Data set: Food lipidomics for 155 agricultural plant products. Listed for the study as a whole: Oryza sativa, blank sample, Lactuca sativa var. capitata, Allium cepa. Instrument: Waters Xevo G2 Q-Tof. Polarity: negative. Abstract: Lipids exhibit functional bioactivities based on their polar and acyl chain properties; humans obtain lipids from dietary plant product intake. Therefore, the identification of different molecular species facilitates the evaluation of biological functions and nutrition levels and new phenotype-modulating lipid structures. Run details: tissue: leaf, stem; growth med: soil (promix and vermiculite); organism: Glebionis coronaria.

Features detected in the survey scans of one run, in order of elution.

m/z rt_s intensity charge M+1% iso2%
132.864 129 2.6e2 - - -
144.880 130 2.3e2 - - -
653.371 130 2.0e2 - - -
136.052 130 2.0e2 - - -
624.377 130 1.5e2 - - -
627.361 132 3.3e2 - - -
678.365 132 3.0e2 - - -
261.893 132 2.2e2 - - -
627.351 132 2.6e2 - - -
255.823 132 2.4e2 - - -
600.345 133 6.0e2 - - -
329.045 133 4.0e2 - - -
631.395 133 1.9e2 - - -
695.463 133 3.7e2 - - -
401.085 133 2.8e2 - - -
221.844 133 5.1e2 - - -
100.934 133 4.5e2 - - -
195.809 134 4.5e2 - - -
671.475 134 3.5e2 - - -
160.843 134 3.2e2 - - -
257.815 134 2.8e2 - - -
861.494 134 2.2e2 - - -
261.896 135 2.5e2 - - -
694.443 135 1.8e2 - - -
455.363 135 3.7e2 - - -
162.840 135 4.8e2 - - -
199.804 135 2.8e2 - - -
550.362 135 1.6e2 - - -
257.817 135 2.6e2 - - -
123.056 135 2.1e2 - - -
187.862 136 4.1e2 - - -
132.871 136 1.7e2 - - -
134.864 136 1.6e2 - - -
195.814 136 5.5e2 - - -
516.109 136 1.8e2 - - -
134.867 136 1.7e2 - - -
210.948 136 1.4e2 - - -
322.714 137 2.9e2 - - -
197.809 137 6.1e2 - - -
671.467 137 4.8e2 - - -
187.859 137 1.8e2 - - -
746.474 137 1.5e2 - - -
693.445 137 1.9e2 - - -
182.839 138 1.5e2 - - -
100.933 138 3.8e2 - - -
812.503 138 2.4e2 - - -
696.480 138 2.4e2 - - -
158.972 138 4.1e2 - - -
255.820 138 3.9e2 - - -
142.884 138 2.7e2 - - -
813.514 138 2.2e2 - - -
845.503 138 1.5e2 - - -
805.427 139 2.4e2 - - -
785.478 139 1.6e2 - - -
123.053 139 1.5e2 - - -
811.393 139 1.6e2 - - -
745.413 140 4.1e2 - - -
658.420 140 3.1e2 - - -
707.431 140 1.9e2 - - -
744.417 140 4.2e2 - - -
868.413 140 1.4e2 - - -
109.039 140 5.4e2 - - -
845.488 140 1.5e2 - - -
144.886 140 1.5e2 - - -
805.415 140 3.0e2 - - -
137.005 140 2.5e2 - - -
1013.568 140 2.4e2 - - -
210.952 140 1.5e2 - - -
219.848 141 6.4e2 - - -
676.416 141 5.6e2 - - -
867.423 141 1.4e2 - - -
747.471 141 2.5e2 - - -
121.044 141 1.9e2 - - -
676.429 141 4.8e2 - - -
189.861 141 2.4e2 - - -
688.428 142 4.5e2 - - -
197.806 142 6.5e2 - - -
199.804 142 3.1e2 - - -
689.414 142 5.4e2 - - -
695.463 142 4.4e2 - - -
221.845 142 3.8e2 - - -
324.716 142 2.7e2 - - -
158.974 142 2.5e2 - - -
688.412 142 4.5e2 - - -
671.458 142 3.7e2 - - -
278.223 142 2.8e2 - - -
782.432 143 2.7e2 - - -
219.844 143 6.2e2 - - -
187.862 143 3.8e2 - - -
853.471 143 3.8e2 - - -
137.006 143 3.6e2 - - -
106.041 143 2.2e2 - - -
320.711 143 2.0e2 - - -
134.035 143 1.9e2 - - -
672.474 143 2.8e2 - - -
142.883 143 2.6e2 - - -
322.712 143 1.7e2 - - -
967.557 144 1.7e2 - - -
697.485 144 2.2e2 - - -
1013.576 144 1.8e2 - - -
